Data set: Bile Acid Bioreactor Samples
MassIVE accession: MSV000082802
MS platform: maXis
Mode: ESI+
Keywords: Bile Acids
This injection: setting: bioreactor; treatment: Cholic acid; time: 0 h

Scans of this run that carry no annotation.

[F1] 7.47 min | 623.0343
125.9935 (39), 267.9394 (38), 269.9357 (54), 287.9495 (36), 289.9435 (70), 290.9276 (36), 291.9418 (51), 331.9520 (92), 351.9615 (112), 353.9575 (46), 393.9713 (204), 395.9647 (59), 413.9767 (155), 415.9742 (166), 416.9723 (37), 455.9902 (167), 457.9797 (68), 475.9926 (200), 477.9908 (352), 478.9882 (37), 540.0072 (939), 541.0084 (107), 558.0161 (257), 559.0145 (84), 623.0333 (999)

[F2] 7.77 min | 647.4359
255.2231 (25), 256.2476 (28), 299.8982 (26), 375.9319 (36), 647.4344 (999)

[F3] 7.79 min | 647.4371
149.0275 (59), 162.0531 (70), 417.8959 (56), 485.7805 (60), 629.7244 (55), 644.0217 (93), 647.4340 (999)

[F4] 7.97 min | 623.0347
125.9919 (51), 267.9406 (37), 269.9351 (38), 287.9510 (36), 289.9433 (76), 290.9261 (42), 291.9389 (39), 309.9493 (51), 329.9605 (71), 331.9527 (135), 333.9477 (52), 351.9620 (104), 352.9453 (36), 353.9536 (58), 393.9746 (186), 395.9669 (61), 411.9755 (35), 413.9763 (159), 415.9706 (162), 455.9868 (185), 457.9822 (41), 475.9890 (240), 477.9905 (365), 478.9918 (52), 496.0052 (35), 540.0059 (999), 541.0105 (141), 558.0154 (369), 559.0175 (63), 623.0310 (945)

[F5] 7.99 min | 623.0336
269.9380 (38), 287.9474 (44), 289.9408 (77), 290.9298 (50), 291.9376 (85), 331.9522 (104), 333.9476 (55), 351.9630 (65), 353.9550 (50), 373.9603 (43), 393.9711 (213), 411.9860 (44), 413.9776 (116), 415.9713 (135), 455.9892 (207), 457.9851 (76), 475.9964 (245), 477.9897 (426), 478.9879 (50), 540.0062 (999), 541.0098 (106), 558.0179 (311), 623.0336 (946)

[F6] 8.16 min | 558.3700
158.9722 (66), 169.1959 (79), 254.8236 (53), 283.2645 (999), 284.2610 (205), 377.2223 (59), 483.8771 (66), 497.2739 (58), 498.2900 (88)

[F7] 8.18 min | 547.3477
133.0872 (147), 175.1023 (42), 177.1124 (57), 193.0309 (37), 283.2630 (999), 284.2640 (148), 285.2698 (59), 289.1656 (39), 364.9018 (39), 394.0812 (36), 431.2387 (123), 487.2991 (53), 488.3117 (37), 507.2560 (54), 509.2852 (129), 529.3397 (36), 547.3488 (464)

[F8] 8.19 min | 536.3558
175.1131 (44), 203.1757 (41), 217.1145 (46), 221.1373 (80), 239.2313 (51), 283.2638 (999), 284.2671 (118), 377.2185 (100), 513.3676 (34)

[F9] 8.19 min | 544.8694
133.0868 (97), 283.2630 (999), 284.2648 (135), 358.1386 (31), 377.2135 (66), 431.2275 (47)

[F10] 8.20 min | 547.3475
89.0597 (17), 125.1258 (15), 177.1093 (12), 188.1025 (32), 229.1539 (17), 283.2618 (367), 284.2683 (167), 285.2628 (13), 327.3003 (18), 353.2632 (50), 375.1750 (48), 421.2364 (14), 487.3039 (18), 509.2731 (28), 513.3501 (14), 531.0983 (19), 545.3860 (12), 547.3434 (999)

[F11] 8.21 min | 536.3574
89.0597 (47), 109.1001 (71), 133.0879 (52), 239.2412 (43), 243.1557 (41), 247.9351 (41), 283.2632 (999), 284.2713 (104), 303.9435 (43), 433.1711 (38), 455.3260 (41), 485.2985 (42), 501.3067 (45), 534.3049 (51)

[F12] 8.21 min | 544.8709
133.0676 (42), 239.2340 (57), 283.2629 (999), 284.2680 (272), 285.2753 (63), 287.1447 (38), 289.0829 (39), 308.1943 (38), 331.1753 (45), 375.1704 (48), 376.1841 (40), 377.2018 (51), 415.1303 (52), 431.2320 (57), 432.2041 (50), 487.3105 (47)

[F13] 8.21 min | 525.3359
89.0575 (36), 95.0826 (33), 124.1187 (31), 133.0872 (109), 175.0739 (34), 175.0932 (42), 177.1072 (49), 221.1367 (42), 239.2428 (42), 279.1309 (37), 283.2635 (999), 284.2655 (268), 331.9388 (35), 359.2535 (30), 431.2329 (47), 522.8213 (31), 525.3336 (626)

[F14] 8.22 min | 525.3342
133.0832 (6), 144.0776 (5), 177.1120 (9), 283.2638 (171), 284.2657 (45), 285.2668 (6), 525.3331 (999)

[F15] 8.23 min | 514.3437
117.0897 (30), 133.0822 (123), 134.0882 (34), 177.1177 (44), 283.2646 (999), 284.2646 (291)

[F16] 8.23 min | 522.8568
97.1016 (41), 283.2635 (999), 284.2645 (158), 377.2185 (30)

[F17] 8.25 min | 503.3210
133.0858 (35), 177.1079 (37), 283.2627 (860), 284.2666 (159), 503.3197 (999)

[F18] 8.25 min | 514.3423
177.1075 (40), 239.2318 (45), 283.2622 (999), 284.2646 (331), 284.8288 (50), 285.2765 (50), 377.2184 (84), 427.2614 (50)

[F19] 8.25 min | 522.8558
177.1183 (114), 219.1145 (52), 250.8544 (58), 257.1019 (51), 283.2658 (999), 284.2653 (184), 285.2712 (86), 421.2320 (55), 457.2712 (67)

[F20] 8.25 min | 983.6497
177.1093 (24), 283.2583 (55), 284.2676 (35), 348.3100 (24), 372.3379 (27), 917.0049 (25), 980.6919 (25), 983.6511 (999)

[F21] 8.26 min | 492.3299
283.2629 (999), 284.2683 (290), 333.1851 (49)

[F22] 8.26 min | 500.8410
133.0873 (99), 283.2639 (999), 284.2692 (217), 377.2151 (57)

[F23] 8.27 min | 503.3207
283.2621 (66), 284.2675 (16), 503.3166 (999)

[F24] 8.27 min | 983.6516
283.2611 (47), 284.2680 (35), 286.2761 (14), 919.5193 (16), 979.6921 (16), 983.6519 (999)

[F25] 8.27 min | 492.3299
283.2641 (999), 284.2648 (209), 289.1628 (30)

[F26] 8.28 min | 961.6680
89.0600 (88), 131.0761 (65), 133.0886 (218), 177.1127 (52), 283.2632 (999), 284.2697 (334), 329.2997 (52)

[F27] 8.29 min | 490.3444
109.1019 (38), 113.1325 (39), 133.0875 (60), 177.1145 (37), 226.9472 (41), 241.0685 (42), 283.2635 (999), 284.2623 (109), 289.0529 (36), 290.9620 (34), 376.1826 (37), 377.2241 (63), 443.2793 (34), 457.2648 (37), 477.1715 (41)

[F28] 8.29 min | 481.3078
239.2358 (5), 283.2628 (130), 284.2656 (35), 285.2652 (7), 481.3060 (999)

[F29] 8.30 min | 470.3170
95.0889 (37), 239.2366 (39), 283.2636 (999), 284.2665 (143), 285.2670 (42), 333.1923 (34), 377.2171 (36)

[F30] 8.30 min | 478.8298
89.0570 (31), 133.0819 (36), 188.1047 (34), 283.1686 (32), 283.2633 (999), 284.2682 (138), 285.2757 (31), 377.2154 (32)
